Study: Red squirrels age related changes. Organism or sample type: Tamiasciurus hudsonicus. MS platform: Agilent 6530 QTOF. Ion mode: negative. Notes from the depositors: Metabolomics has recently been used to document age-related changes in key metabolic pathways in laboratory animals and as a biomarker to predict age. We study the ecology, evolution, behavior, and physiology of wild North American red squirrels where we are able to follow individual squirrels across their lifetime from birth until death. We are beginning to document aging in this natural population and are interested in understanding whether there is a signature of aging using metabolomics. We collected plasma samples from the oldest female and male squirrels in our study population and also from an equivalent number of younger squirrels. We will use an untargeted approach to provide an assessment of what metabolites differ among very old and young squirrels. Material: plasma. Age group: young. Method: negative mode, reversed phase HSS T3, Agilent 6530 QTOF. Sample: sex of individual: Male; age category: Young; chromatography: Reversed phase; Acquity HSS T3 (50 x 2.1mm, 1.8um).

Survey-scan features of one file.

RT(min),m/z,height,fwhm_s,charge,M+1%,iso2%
24.49,582.512,1.0e5,4,1,39,8
24.49,788.525,9.2e4,4,1,49,13
24.49,722.514,1.7e4,4,1,54,15
24.50,792.534,2.2e4,7,1,43,43
24.53,842.549,1.0e4,4,1,55,41
24.54,852.578,1.5e5,4,1,49,15
24.55,790.558,1.1e4,4,1,49,-
24.56,764.526,4.2e5,4,1,47,12
24.66,740.526,7.8e5,8,1,46,12
24.66,746.516,3.4e5,3,1,45,18
24.66,775.598,9.8e4,4,-,-,-
24.66,687.546,6.4e4,3,1,40,10
24.66,776.581,5.9e4,3,-,-,-
24.66,777.562,2.0e4,2,-,-,-
24.66,608.527,1.9e4,4,1,43,12
24.66,778.546,1.5e4,3,1,44,-
24.66,808.515,1.2e4,5,1,46,-
24.67,828.579,3.1e5,10,1,50,14
24.67,325.184,1.3e4,7,-,-,-
24.67,792.553,1.3e4,3,1,54,23
24.68,852.578,6.6e4,4,1,51,-
24.68,818.550,2.1e4,10,1,51,46
24.68,734.514,1.7e4,4,1,47,-
24.68,116.928,1.2e4,4,-,-,-
24.68,885.551,1.0e4,5,1,53,-
24.68,861.551,1.0e4,5,1,47,22
24.69,112.986,8.1e4,6,1,3,1
24.69,833.520,4.3e4,5,1,48,-
24.69,887.566,3.1e4,5,1,53,18
24.69,810.565,2.4e4,4,1,48,20
24.69,857.520,2.1e4,5,1,55,26
24.69,754.539,2.1e4,5,1,45,22
24.69,485.274,1.8e4,4,1,49,19
24.70,764.526,3.2e5,4,1,48,14
24.70,768.554,1.8e4,4,1,48,-
24.70,483.273,1.2e4,6,1,25,-
24.71,878.589,1.1e4,4,1,50,21
24.71,722.515,1.5e6,3,1,47,12
24.71,584.527,1.4e5,4,1,37,8
24.71,790.520,4.9e4,3,1,49,-
24.71,840.576,4.4e4,4,1,48,24
24.71,574.497,3.6e4,4,1,35,37
24.71,144.923,2.2e4,7,1,17,-
24.72,752.525,8.8e4,3,1,45,-
24.72,100.934,4.4e4,7,1,11,-
24.73,130.944,5.1e4,8,1,12,5
24.73,778.560,4.8e4,5,1,44,14
24.73,514.276,4.6e4,7,1,40,12
24.74,773.533,3.9e4,7,1,28,-
24.74,738.624,2.2e4,4,1,49,-
24.75,628.552,1.8e4,6,1,40,10
24.77,772.530,7.8e4,6,-,-,-
24.78,816.578,1.2e5,4,1,47,15
24.78,698.514,6.1e4,4,1,43,11
24.79,728.525,3.4e4,4,1,45,13
24.82,854.593,5.7e4,5,1,51,15
24.82,596.526,2.1e4,4,1,41,9
24.83,812.582,1.3e4,4,1,50,19
24.85,766.540,2.9e4,6,1,45,-
24.87,790.540,2.7e4,4,1,49,16
24.87,760.529,2.2e4,4,1,46,17
24.87,795.551,1.0e4,9,-,-,-
24.87,748.531,3.7e5,4,1,47,12
24.88,804.578,4.0e5,7,1,47,13
24.91,716.525,2.0e5,4,1,42,10
24.91,774.545,1.6e4,4,1,52,15
24.92,700.529,5.0e4,4,1,42,11
24.92,794.547,2.1e4,9,-,-,-
24.92,367.359,1.4e5,4,1,26,4
24.92,724.529,8.6e4,7,1,43,12
24.93,435.345,2.5e4,4,1,30,5
24.93,496.286,1.3e4,5,1,39,12
24.95,872.563,1.0e4,6,1,54,18
24.96,736.529,2.0e4,5,-,-,-
24.98,878.592,6.2e4,4,1,51,18
24.98,838.598,2.4e4,4,1,53,16
25.02,790.542,1.0e5,4,1,49,13
25.02,750.544,3.1e4,5,1,42,13
25.03,748.530,4.0e4,4,1,47,-
25.03,712.530,1.2e4,4,1,43,13
25.06,726.545,2.4e4,5,1,48,14
25.07,854.594,1.6e5,4,1,51,14
25.08,736.529,3.8e4,5,1,46,14
25.11,766.541,6.1e5,4,1,48,13
25.16,712.529,1.8e4,4,1,45,20
25.17,742.541,1.0e6,5,1,47,12
25.18,830.594,2.3e5,11,1,49,13
25.19,724.529,2.2e4,4,1,46,-
25.19,820.565,1.6e4,9,1,48,46
25.19,750.544,1.2e4,10,1,45,-
25.20,774.544,1.2e4,5,1,49,23
25.21,610.542,6.7e4,4,1,39,9
25.21,600.513,1.7e4,4,1,40,38
25.22,898.579,1.2e4,7,1,54,21
25.23,880.607,1.3e4,5,1,54,25
25.29,818.593,5.3e4,6,1,47,-
25.29,700.529,1.8e4,4,1,43,15
25.29,173.928,1.2e4,19,-,-,-
25.33,217.952,1.4e4,29,-,-,-
25.38,790.598,1.9e4,6,1,47,15
25.40,774.546,1.1e5,5,1,51,13
25.41,924.594,1.2e4,11,1,53,22
25.42,856.609,1.3e5,7,1,52,15
25.42,803.629,1.9e4,6,1,53,18
25.43,768.555,2.3e4,4,1,48,17
25.43,846.581,1.2e4,9,1,51,45
25.45,880.608,1.8e4,6,1,58,18
25.50,750.546,2.0e5,6,1,46,12
25.54,806.592,2.1e4,5,1,48,15
25.57,776.560,1.8e4,5,1,50,-
25.57,646.555,1.9e4,5,1,46,42
25.57,656.584,1.7e4,7,1,48,12
25.58,742.530,1.3e4,5,1,51,20
25.59,726.546,1.1e5,5,1,45,11
25.59,844.608,2.7e4,6,1,52,-
25.66,840.612,1.8e4,4,1,53,16
25.67,173.928,1.2e4,16,-,-,-
25.67,624.557,1.7e4,5,1,42,11
25.67,129.936,1.0e4,26,-,-,-
25.69,776.561,1.6e4,4,1,48,20
25.71,752.562,2.7e5,4,1,47,11
25.72,832.610,2.4e5,8,1,49,14
25.72,822.579,1.9e4,10,1,50,45
25.72,816.612,1.0e4,8,1,51,-
25.74,744.557,1.8e5,4,1,45,11
25.76,728.563,2.9e5,5,1,44,11
25.81,900.594,1.4e4,15,1,53,18
25.82,855.659,1.1e4,6,1,55,-
25.92,395.390,2.3e4,5,1,32,5
25.99,858.624,4.5e4,15,1,51,16
26.00,926.610,1.1e4,16,1,53,20
26.04,217.952,1.2e4,71,-,-,-
26.12,756.546,1.3e4,6,1,56,23
26.18,628.545,3.8e4,6,1,43,38
26.18,724.520,2.7e4,6,1,59,21
26.18,638.574,2.1e4,6,1,43,10
26.21,653.492,1.8e4,7,1,44,41
26.27,728.561,1.6e4,6,1,45,15
26.48,831.660,3.7e4,7,1,52,15
26.50,730.576,1.7e4,6,1,42,12
26.50,899.646,1.0e4,7,1,56,19
26.62,857.676,3.5e4,7,1,56,16
26.62,925.663,1.0e4,7,1,58,19
26.63,630.560,1.2e4,5,1,39,40
26.71,674.587,3.6e4,6,1,44,39
26.72,770.563,8.6e4,6,1,54,19
26.72,684.615,1.8e4,6,1,45,12
26.84,738.535,1.2e4,8,1,60,20
26.84,642.560,1.1e4,7,1,47,41
26.91,796.577,1.5e4,6,1,59,23
26.94,599.321,1.0e4,16,1,35,12
27.08,473.284,6.3e4,17,1,30,5
27.09,655.508,1.8e4,7,1,40,42
27.18,845.676,1.6e4,8,1,52,17
27.44,886.655,1.1e4,9,1,60,21
27.47,784.577,3.5e4,7,1,56,20
27.47,688.602,1.4e4,7,1,47,41
27.58,752.551,7.2e4,8,1,55,18
27.58,656.576,6.6e4,7,1,43,38
27.58,666.604,2.8e4,7,1,47,12
27.60,119.036,1.3e4,2,-,-,-
27.78,682.592,2.1e4,7,1,46,44
27.79,778.567,3.7e4,7,1,56,22
27.98,859.692,2.0e4,9,1,55,16
28.20,754.567,2.0e4,8,1,54,22
28.22,658.592,1.0e4,8,-,-,-
28.35,798.593,3.7e4,8,1,60,20
28.35,702.617,1.3e4,7,1,45,43
28.48,680.620,1.5e4,8,1,50,15
28.49,766.567,4.9e4,9,1,58,21
28.49,670.592,3.9e4,8,1,45,43
29.57,694.636,2.4e4,9,1,50,13
29.58,780.582,7.3e4,10,1,58,20
29.59,684.607,6.8e4,9,1,47,42
